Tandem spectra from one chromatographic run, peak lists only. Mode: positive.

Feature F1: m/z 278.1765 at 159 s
90.977; 5 / 162.091; 53 / 163.095; 100 / 164.098; 100 / 176.107; 8 / 177.110; 16 / 178.113; 21 / 183.912; 9 / 190.113; 6 / 201.923; 5 / 213.923; 49 / 220.116; 37 / 221.119; 96 / 231.933; 9 / 235.134; 10 / 236.939; 10 / 247.134; 4

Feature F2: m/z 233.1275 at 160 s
112.087; 19 / 161.084; 12 / 176.107; 100 / 233.129; 8

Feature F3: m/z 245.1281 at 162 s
120.081; 5 / 187.086; 16 / 188.090; 50 / 188.107; 100 / 202.106; 6 / 245.128; 29

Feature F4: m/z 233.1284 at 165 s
161.083; 11 / 176.107; 100 / 233.128; 11

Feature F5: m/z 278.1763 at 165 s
162.091; 51 / 163.095; 100 / 164.098; 99 / 176.107; 8 / 177.110; 15 / 178.113; 21 / 183.912; 7 / 190.113; 5 / 213.923; 38 / 220.116; 38 / 221.118; 93 / 231.933; 8 / 235.134; 12 / 236.939; 7

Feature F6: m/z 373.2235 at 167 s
90.977; 22 / 98.060; 4 / 213.102; 16 / 239.118; 23 / 256.144; 6 / 257.128; 8 / 298.155; 100 / 312.170; 21 / 316.165; 46 / 330.182; 8 / 342.180; 5 / 373.224; 15

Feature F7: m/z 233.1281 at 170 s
112.087; 5 / 161.083; 11 / 176.107; 100 / 233.127; 13

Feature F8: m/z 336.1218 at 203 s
77.096; 7 / 77.100; 7 / 84.960; 14 / 90.977; 14 / 158.965; 6 / 232.066; 86 / 246.083; 7 / 279.062; 100 / 285.112; 6 / 293.078; 6 / 308.359; 8 / 313.107; 27 / 331.119; 9

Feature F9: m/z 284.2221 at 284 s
151.076; 24 / 193.122; 100 / 211.134; 57 / 266.028; 43

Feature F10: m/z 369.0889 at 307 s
90.977; 100 / 137.060; 5 / 151.075; 6 / 158.964; 25 / 222.968; 36 / 223.041; 6 / 233.115; 71 / 239.036; 5 / 240.979; 11 / 241.052; 7 / 266.023; 33 / 267.031; 16 / 284.033; 11 / 285.041; 12 / 308.348; 5 / 313.035; 4

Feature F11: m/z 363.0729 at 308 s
90.977; 26 / 158.964; 11 / 226.952; 6 / 233.115; 100 / 308.255; 5 / 308.285; 4 / 317.067; 4

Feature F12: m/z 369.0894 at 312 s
77.085; 8 / 77.089; 6 / 90.977; 100 / 105.034; 11 / 158.964; 25 / 193.123; 6 / 222.969; 27 / 223.043; 5 / 233.115; 77 / 240.979; 7 / 241.052; 6 / 266.023; 27 / 267.032; 15 / 284.034; 12 / 285.041; 7 / 308.298; 6 / 308.335; 10 / 308.366; 8 / 313.036; 4

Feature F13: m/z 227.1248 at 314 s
86.097; 4 / 90.977; 80 / 158.964; 8 / 209.154; 34 / 227.124; 100

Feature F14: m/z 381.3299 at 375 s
77.072; 1 / 77.078; 1 / 77.083; 1 / 77.089; 2 / 77.093; 2 / 129.048; 11 / 131.027; 2 / 145.043; 14 / 254.899; 1 / 308.245; 1 / 308.305; 2 / 308.351; 3 / 308.380; 2 / 347.287; 3 / 352.020; 1 / 363.320; 7 / 365.299; 3 / 381.329; 100

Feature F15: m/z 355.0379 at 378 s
116.071; 7 / 173.059; 4 / 179.085; 19 / 216.995; 37 / 229.966; 6 / 232.990; 16 / 244.990; 30 / 247.001; 7 / 260.984; 9 / 262.999; 17 / 272.985; 13 / 276.979; 8 / 288.026; 5 / 290.995; 100 / 304.975; 13 / 308.317; 9 / 308.355; 8 / 308.900; 15 / 309.005; 80 / 314.011; 76 / 332.021; 8 / 355.036; 8

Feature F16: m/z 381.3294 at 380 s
77.087; 1 / 77.091; 1 / 77.095; 1 / 113.017; 1 / 129.048; 10 / 131.027; 2 / 145.043; 16 / 147.022; 1 / 294.038; 1 / 308.327; 1 / 308.361; 1 / 339.967; 1 / 347.287; 2 / 363.318; 6 / 365.297; 4 / 381.329; 100

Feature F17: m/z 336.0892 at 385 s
80.949; 10 / 90.977; 26 / 120.023; 4 / 151.075; 11 / 158.964; 10 / 193.123; 7 / 195.010; 7 / 211.005; 13 / 225.020; 8 / 226.951; 5 / 238.999; 20 / 249.020; 6 / 251.073; 100 / 265.052; 22 / 267.067; 17 / 269.083; 96 / 285.078; 6 / 292.097; 19 / 295.063; 91 / 313.073; 77 / 336.088; 17

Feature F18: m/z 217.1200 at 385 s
77.085; 7 / 77.090; 11 / 77.093; 8 / 80.948; 100 / 90.977; 26 / 129.070; 10 / 133.929; 6 / 151.939; 11 / 204.062; 5

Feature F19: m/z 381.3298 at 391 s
95.016; 1 / 113.017; 1 / 129.048; 13 / 131.027; 2 / 145.043; 16 / 147.022; 1 / 347.287; 2 / 363.319; 6 / 365.298; 3 / 381.329; 100

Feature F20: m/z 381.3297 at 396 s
113.017; 1 / 129.048; 11 / 131.027; 2 / 145.043; 14 / 147.022; 1 / 187.087; 9 / 188.090; 6 / 321.118; 2 / 335.139; 2 / 336.142; 17 / 347.288; 3 / 363.319; 7 / 365.299; 3 / 381.329; 100

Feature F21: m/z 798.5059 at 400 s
85.102; 17 / 127.148; 4 / 149.023; 39 / 187.087; 34 / 320.117; 8 / 335.139; 100

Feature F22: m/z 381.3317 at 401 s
101.928; 1 / 113.017; 2 / 126.144; 1 / 129.048; 14 / 131.028; 2 / 145.043; 15 / 187.086; 10 / 188.090; 9 / 193.122; 1 / 259.746; 1 / 302.221; 2 / 321.118; 3 / 335.138; 2 / 336.142; 27 / 340.356; 3 / 347.287; 2 / 363.317; 5 / 365.297; 4 / 381.329; 100

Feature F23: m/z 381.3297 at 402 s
129.048; 11 / 131.027; 3 / 145.043; 14 / 187.087; 17 / 188.090; 13 / 308.237; 3 / 308.266; 3 / 321.117; 6 / 335.139; 5 / 336.142; 49 / 340.358; 4 / 363.320; 7 / 365.298; 3 / 381.329; 100

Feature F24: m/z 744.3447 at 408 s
187.087; 21 / 217.097; 25 / 308.307; 5 / 308.335; 5 / 308.364; 5 / 335.100; 5 / 335.139; 57 / 350.126; 10 / 365.103; 6 / 365.149; 100

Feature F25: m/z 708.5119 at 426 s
77.068; 6 / 77.072; 4 / 308.269; 7 / 308.300; 6 / 327.077; 10 / 383.141; 23 / 439.204; 61 / 495.266; 100 / 495.339; 6 / 551.328; 51 / 607.391; 51 / 663.349; 4 / 663.453; 46

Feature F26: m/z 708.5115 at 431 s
75.014; 4 / 77.042; 8 / 77.046; 7 / 164.967; 5 / 308.105; 4 / 308.145; 8 / 308.178; 12 / 308.207; 7 / 327.079; 11 / 383.140; 24 / 423.319; 5 / 439.203; 44 / 444.526; 5 / 488.324; 4 / 495.198; 5 / 495.266; 100 / 551.329; 51 / 607.391; 55 / 620.683; 4 / 663.453; 53

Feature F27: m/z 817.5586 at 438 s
189.016; 4 / 329.172; 13 / 371.219; 51 / 469.329; 100

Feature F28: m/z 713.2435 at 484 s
90.977; 71 / 158.964; 83 / 226.951; 100 / 441.297; 7

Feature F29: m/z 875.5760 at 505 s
308.321; 4 / 441.296; 8 / 442.301; 15 / 443.306; 6 / 455.314; 6 / 456.316; 13 / 457.270; 100

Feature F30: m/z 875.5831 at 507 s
441.297; 11 / 442.299; 13 / 443.307; 7 / 455.310; 10 / 456.315; 19 / 457.270; 100

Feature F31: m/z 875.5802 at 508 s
84.951; 5 / 441.295; 12 / 442.302; 18 / 443.303; 7 / 455.310; 7 / 456.317; 19 / 457.270; 100

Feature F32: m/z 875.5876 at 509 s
308.262; 5 / 308.290; 7 / 441.297; 13 / 442.301; 22 / 443.304; 9 / 455.312; 13 / 456.314; 21 / 457.269; 100 / 457.322; 11 / 663.349; 5

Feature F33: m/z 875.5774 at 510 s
163.004; 5 / 441.299; 18 / 442.302; 29 / 443.304; 10 / 455.311; 15 / 456.317; 23 / 457.270; 100

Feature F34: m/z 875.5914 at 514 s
77.069; 4 / 308.230; 5 / 308.258; 7 / 308.286; 5 / 441.298; 23 / 442.301; 48 / 443.306; 24 / 455.315; 24 / 456.316; 50 / 457.270; 100 / 457.322; 21 / 653.354; 5

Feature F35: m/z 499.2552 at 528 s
77.060; 7 / 77.064; 9 / 77.076; 5 / 80.948; 100 / 90.977; 6 / 107.856; 5 / 289.823; 5 / 308.238; 11 / 308.266; 9 / 308.296; 6 / 366.833; 5 / 441.298; 72

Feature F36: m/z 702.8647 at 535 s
80.948; 4 / 90.977; 37 / 158.964; 50 / 216.922; 5 / 226.951; 100 / 362.927; 24 / 430.913; 7

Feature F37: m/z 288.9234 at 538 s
90.977; 100 / 220.935; 36 / 224.898; 4 / 242.908; 11

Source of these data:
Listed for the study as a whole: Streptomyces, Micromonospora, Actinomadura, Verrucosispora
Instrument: Q Exactive
This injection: strain: PTE-048; time: 7 days; extract: ethyl acetate; method: Q Exactive, C18, positive mode; medium: medium A1; material: bacterial culture crude extract
Dataset: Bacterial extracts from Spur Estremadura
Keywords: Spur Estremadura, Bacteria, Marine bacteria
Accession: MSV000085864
